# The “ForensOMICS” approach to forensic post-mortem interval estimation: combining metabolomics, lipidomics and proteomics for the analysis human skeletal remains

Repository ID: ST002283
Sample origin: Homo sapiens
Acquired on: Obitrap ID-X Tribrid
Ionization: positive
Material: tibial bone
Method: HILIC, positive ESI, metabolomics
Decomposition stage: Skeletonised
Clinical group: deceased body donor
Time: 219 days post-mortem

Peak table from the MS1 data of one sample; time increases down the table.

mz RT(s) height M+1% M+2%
110.0596 321 4.7e4 - -
445.7889 321 4.6e4 - -
197.1277 321 3.8e4 - -
173.4591 322 2.7e5 - -
887.6071 322 6.0e4 - -
859.1018 322 5.8e4 - -
580.9291 322 5.3e4 - -
392.7483 322 4.7e4 - -
410.7868 322 4.4e4 - -
642.1099 322 4.4e4 - -
525.0411 322 3.7e4 - -
274.1541 322 3.9e4 - -
121.0643 324 9.8e4 - -
341.1811 324 8.7e4 - -
244.1282 324 3.7e4 - -
311.1492 324 4.4e4 - -
174.1231 325 2.6e5 - -
173.4593 325 2.1e5 - -
611.0516 325 1.8e5 - -
550.4175 325 1.8e5 - -
469.3597 325 1.2e5 - -
563.7357 325 1.2e5 - -
553.0188 325 7.5e4 - -
243.1120 325 6.0e4 - -
379.2485 325 5.1e4 - -
680.8035 325 3.7e4 - -
399.2344 325 3.7e4 - -
173.4626 325 8.8e4 - -
165.1017 325 5.3e4 - -
611.7202 325 4.4e4 - -
578.7453 326 4.9e4 - -
513.3858 327 3.1e5 - -
792.5607 327 2.5e5 - -
548.3918 327 2.5e5 - -
563.0669 327 2.1e5 - -
772.6122 327 1.8e5 - -
144.1126 327 1.4e5 - -
136.0613 327 1.4e5 - -
482.4041 327 1.4e5 - -
788.6072 327 1.2e5 - -
901.6226 327 1.2e5 - -
861.6675 327 1.0e5 - -
305.1562 327 8.8e4 - -
349.1826 327 8.7e4 - -
170.1282 327 8.2e4 - -
859.1003 327 7.2e4 - -
332.3302 327 7.2e4 - -
804.4871 327 6.5e4 - -
909.6194 327 5.7e4 - -
105.1036 327 5.3e4 - -
422.3833 327 5.2e4 - -
305.3023 327 5.1e4 - -
924.6392 327 5.1e4 - -
771.5507 327 5.0e4 - -
423.7760 327 4.6e4 - -
968.1633 327 4.3e4 - -
525.2863 327 4.2e4 - -
326.3771 328 2.6e5 - -
567.3601 328 1.4e5 - -
169.0966 328 1.3e5 - -
523.6685 328 1.2e5 - -
700.5552 328 1.0e5 37 -
945.6496 328 8.0e4 69 -
888.1089 328 7.9e4 - -
496.4199 328 7.5e4 - -
130.1222 328 7.3e4 - -
141.1017 328 6.5e4 - -
437.2350 328 6.4e4 - -
651.4827 328 5.8e4 - -
217.1047 328 5.6e4 - -
261.1301 328 5.5e4 - -
820.5079 328 5.2e4 - -
980.5919 328 4.9e4 - -
644.4565 328 4.8e4 - -
842.5254 328 4.6e4 - -
363.1631 328 4.3e4 - -
261.1533 328 4.0e4 - -
661.4861 329 4.3e4 - -
260.1497 329 2.0e5 - -
519.0410 329 5.5e4 - -
393.2091 329 5.0e4 - -
342.1765 330 6.4e4 - -
534.7198 330 4.7e4 - -
665.7948 330 3.9e4 - -
527.4342 330 3.7e4 - -
690.4932 331 2.3e5 - -
665.9189 331 2.2e5 - -
712.5062 331 2.1e5 - -
705.0103 331 1.8e5 - -
607.4279 331 1.6e5 - -
660.9842 331 1.6e5 - -
568.3985 331 1.4e5 - -
843.5807 331 1.4e5 - -
771.0491 331 1.3e5 - -
920.6849 331 1.2e5 - -
534.3857 331 1.1e5 - -
552.4819 331 1.1e5 - -
524.3728 331 1.1e5 - -
506.3915 331 1.0e5 - -
627.4344 331 9.7e4 - -
156.1126 331 9.1e4 - -
512.4143 331 9.1e4 - -
965.7164 331 8.4e4 - -
598.0839 331 8.3e4 76 -
815.0753 331 7.7e4 - -
923.6354 331 7.6e4 - -
640.7369 331 7.1e4 - -
364.1584 331 6.7e4 - -
666.4667 331 6.6e4 - -
584.4715 331 5.5e4 - -
886.0490 331 5.5e4 - -
350.3258 331 5.3e4 - -
888.6107 331 5.2e4 - -
651.7888 331 5.2e4 - -
688.4841 331 5.0e4 - -
425.3102 331 4.6e4 - -
600.4662 331 4.4e4 - -
426.2344 331 4.3e4 - -
864.5302 331 4.3e4 - -
705.5125 331 4.2e4 - -
950.7230 331 4.2e4 - -
543.3389 331 3.9e4 - -
828.5153 331 3.8e4 - -
110.0708 332 1.9e5 - -
593.0868 332 1.0e5 - -
116.1065 332 9.7e4 - -
636.7785 332 9.6e4 - -
153.1129 332 7.2e4 - -
569.0677 332 6.5e4 - -
209.1277 332 4.8e4 - -
597.0452 333 5.1e4 - -
103.0320 335 1.6e5 - -
185.1278 335 5.2e4 - -
184.1074 336 9.9e4 - -
492.3762 336 4.4e4 - -
197.1276 336 3.8e4 - -
171.1122 337 7.9e4 - -
539.7172 337 7.8e4 - -
128.0814 337 7.6e4 - -
464.4298 337 6.8e4 - -
801.0605 337 5.5e4 - -
187.1258 337 5.0e4 - -
622.7718 337 4.9e4 - -
445.7890 337 4.7e4 - -
401.7631 337 4.5e4 - -
600.4666 337 3.8e4 - -
553.4854 337 3.8e4 - -
128.1066 338 5.3e4 - -
416.2847 338 4.6e4 - -
125.0705 339 3.1e5 - -
622.1028 339 1.5e5 65 -
539.3825 339 1.5e5 - -
844.0827 339 1.3e5 - -
616.9581 339 1.2e5 - -
744.5813 339 1.2e5 - -
921.6884 339 1.0e5 - -
651.1191 339 9.2e4 - -
436.3988 339 7.1e4 - -
327.3806 339 6.5e4 - -
196.1438 339 5.9e4 - -
483.4074 339 5.6e4 - -
967.6628 339 5.1e4 - -
525.0415 339 5.0e4 - -
145.1330 339 4.4e4 - -
598.4186 339 4.3e4 - -
205.0965 339 4.1e4 - -
439.3814 339 4.0e4 - -
859.1014 339 4.0e4 - -
227.1495 339 1.4e5 - -
173.4608 340 2.1e5 - -
103.0320 340 1.3e5 - -
166.0857 340 8.9e4 - -
286.1389 343 1.6e5 - -
836.5866 343 1.3e5 - -
156.0762 343 8.7e4 - -
722.5080 343 8.7e4 - -
187.1071 343 7.1e4 - -
226.1542 343 5.0e4 - -
578.7453 343 4.5e4 - -
159.0758 343 4.2e4 - -
308.1207 343 5.3e4 - -
368.1925 343 4.9e4 - -
137.0453 345 5.1e4 - -
193.0966 345 2.2e5 - -
145.1079 345 3.8e4 - -
172.1327 346 2.5e5 - -
127.0974 346 8.8e4 - -
157.1079 346 8.7e4 - -
155.0811 346 7.5e4 - -
924.6391 346 7.2e4 - -
170.1170 346 6.4e4 - -
673.4953 346 5.1e4 - -
154.0970 346 4.8e4 - -
640.7373 346 4.1e4 - -
909.6197 346 4.1e4 107 -
392.3731 346 3.8e4 - -
139.0861 346 1.1e5 - -
195.1123 347 6.7e4 - -
146.1171 348 1.2e5 - -
142.1222 348 1.0e5 - -
